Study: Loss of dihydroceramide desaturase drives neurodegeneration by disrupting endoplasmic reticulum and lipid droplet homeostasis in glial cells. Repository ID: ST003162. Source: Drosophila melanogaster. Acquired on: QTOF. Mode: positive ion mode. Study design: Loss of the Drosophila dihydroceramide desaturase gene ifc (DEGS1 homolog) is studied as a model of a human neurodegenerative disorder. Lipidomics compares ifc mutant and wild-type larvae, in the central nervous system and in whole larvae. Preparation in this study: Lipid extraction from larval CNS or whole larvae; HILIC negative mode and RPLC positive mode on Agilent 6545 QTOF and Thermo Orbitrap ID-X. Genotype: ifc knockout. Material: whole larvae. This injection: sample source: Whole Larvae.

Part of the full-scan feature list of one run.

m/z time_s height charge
922.433 814 1.5e3 1
724.991 814 1.5e3 -
900.452 815 2.4e3 -
860.463 815 2.3e3 1
792.476 815 3.8e3 1
810.475 815 1.4e3 -
123.086 817 1.6e3 -
732.481 819 8.5e3 1
754.463 820 2.3e3 -
142.159 820 1.6e3 -
521.455 822 5.9e3 1
715.452 822 1.9e3 1
712.489 823 5.9e3 1
456.441 823 2.9e3 1
710.496 823 2.9e3 1
478.422 824 4.0e3 1
682.442 826 1.7e3 -
818.491 826 1.5e3 1
660.460 827 7.8e3 1
656.426 828 3.4e3 -
521.442 828 1.5e3 -
740.522 828 2.6e3 -
766.479 828 2.5e3 1
519.345 829 1.0e4 -
493.350 829 1.8e3 1
595.412 829 3.8e3 1
463.371 830 2.2e3 1
521.346 830 1.7e3 -
847.517 830 1.5e3 1
582.510 830 1.5e3 -
786.576 830 3.2e3 1
1075.425 830 1.5e3 1
877.481 831 7.6e3 1
498.415 831 6.2e3 1
871.470 831 2.8e3 1
1053.443 831 2.2e3 1
283.227 831 2.0e3 -
1031.461 831 1.6e3 1
945.468 831 1.6e3 1
766.537 832 4.2e3 1
488.395 832 2.7e3 -
934.638 832 2.1e3 -
505.377 832 1.7e3 -
520.348 833 3.5e3 -
668.507 833 1.6e3 -
85.051 835 2.7e3 -
113.082 835 2.6e3 -
741.468 836 5.8e3 1
719.486 836 3.4e3 1
160.181 836 2.8e3 -
763.450 836 2.2e3 1
111.091 837 2.0e3 -
153.139 838 3.5e3 -
758.497 840 1.0e4 1
90.976 840 1.4e3 -
780.479 841 2.8e3 1
463.373 841 1.8e3 -
660.460 842 8.6e3 1
792.494 842 5.2e3 1
682.443 842 1.8e3 -
505.376 842 1.5e3 -
118.123 843 2.0e3 -
861.497 843 1.8e3 -
844.507 843 3.2e3 1
739.508 843 2.7e3 1
912.494 843 1.7e3 1
812.591 844 3.3e3 1
519.345 844 1.0e4 1
822.483 844 4.4e3 1
801.552 844 3.3e3 1
952.482 844 1.6e3 -
828.563 844 1.6e3 1
738.505 845 5.9e3 -
498.415 845 3.8e3 1
304.300 846 1.9e3 -
833.517 846 5.3e3 -
855.498 847 5.2e3 1
84.081 847 1.4e3 -
691.510 848 6.3e3 1
612.163 848 3.8e3 -
712.490 848 1.8e3 -
146.165 849 4.5e3 -
613.164 849 2.5e3 -
614.162 849 1.8e3 1
88.087 849 3.4e3 -
266.244 850 1.6e3 -
648.459 851 2.5e3 1
101.115 854 2.1e3 -
561.487 854 1.5e3 1
605.475 855 1.6e3 -
491.371 855 3.9e3 1
708.458 856 3.5e3 1
716.463 856 3.2e3 1
507.345 856 2.1e3 1
573.488 856 6.8e3 1
767.483 856 5.7e3 1
745.501 856 3.2e3 1
789.465 856 2.0e3 1
736.559 857 2.7e3 1
904.500 858 2.7e3 -
123.090 858 2.2e3 -
122.097 859 3.3e3 -
504.356 859 1.7e3 1
526.433 859 1.4e3 -
903.497 859 5.5e3 -
897.485 859 1.9e3 1
512.503 860 2.0e3 -
695.470 860 1.9e3 1
186.222 860 1.7e3 -
545.361 860 8.4e3 1
524.431 860 4.6e3 1
451.412 860 1.5e3 -
131.112 863 3.6e3 -
139.123 863 3.0e3 -
533.360 864 1.7e3 -
517.386 864 3.3e3 1
760.222 864 2.3e3 1
495.345 865 8.9e3 1
138.092 865 2.7e3 -
818.509 865 2.6e3 1
838.607 865 1.5e3 1
935.751 866 2.3e3 1
764.521 866 4.0e3 1
764.579 867 2.8e3 1
748.558 867 2.7e3 -
908.469 867 2.1e3 1
806.492 868 2.5e3 1
439.378 868 8.0e3 1
788.475 868 2.6e3 -
1083.248 868 1.6e3 -
457.389 868 1.5e3 -
756.459 868 1.5e3 -
1177.235 869 1.7e3 1
840.484 869 1.6e3 -
773.500 869 1.5e3 1
749.560 869 1.4e3 -
734.476 869 9.3e3 1
902.467 869 7.9e3 1
257.211 869 5.4e3 -
1416.005 869 3.4e3 1
1434.503 869 3.2e3 -
1437.990 869 2.8e3 1
1146.250 869 1.8e3 -
1166.742 869 1.5e3 -
184.073 870 6.4e3 -
1419.021 870 5.2e3 2
824.472 870 2.8e3 -
749.503 870 2.5e3 2
1112.256 870 2.5e3 2
1435.006 870 2.4e3 -
723.999 870 2.3e3 -
1499.009 870 1.8e3 1
1120.750 870 1.7e3 2
757.488 870 1.7e3 2
1430.521 870 9.1e3 1
1067.270 870 4.4e3 2
717.018 870 3.2e3 -
1101.260 870 2.8e3 2
1082.747 870 1.5e3 -
571.471 870 1.5e3 -
745.486 871 4.0e3 1
1433.028 871 3.4e3 1
772.499 871 2.6e3 -
1177.735 871 2.3e3 -
1146.750 871 2.2e3 2
1435.506 871 1.5e3 -
1107.243 871 1.4e3 2
1068.773 871 2.5e3 -
723.497 871 2.5e3 -
573.487 871 2.2e3 -
734.994 871 1.7e3 -
1498.006 871 1.5e3 2
674.476 872 2.4e3 -
1108.244 872 2.0e3 -
1086.751 872 1.5e3 2
825.476 872 2.5e3 2
925.452 872 2.4e3 -
760.221 872 1.4e3 -
784.464 873 8.2e3 1
846.455 873 2.4e3 -
524.432 873 4.2e3 1
744.542 873 2.0e3 -
789.478 873 1.9e3 -
827.456 873 1.9e3 -
878.452 873 1.4e3 1
862.479 874 8.6e3 1
924.449 874 4.5e3 -
833.624 874 4.4e3 1
756.550 874 2.8e3 1
914.492 874 2.5e3 1
599.504 874 2.0e3 1
946.432 874 1.9e3 1
930.470 875 2.0e3 1
793.498 875 1.7e3 -
797.507 875 1.5e3 -
788.543 875 4.1e3 1
545.360 875 3.4e3 1
239.225 876 3.2e3 -
803.243 876 1.8e3 1
160.180 876 1.5e3 -
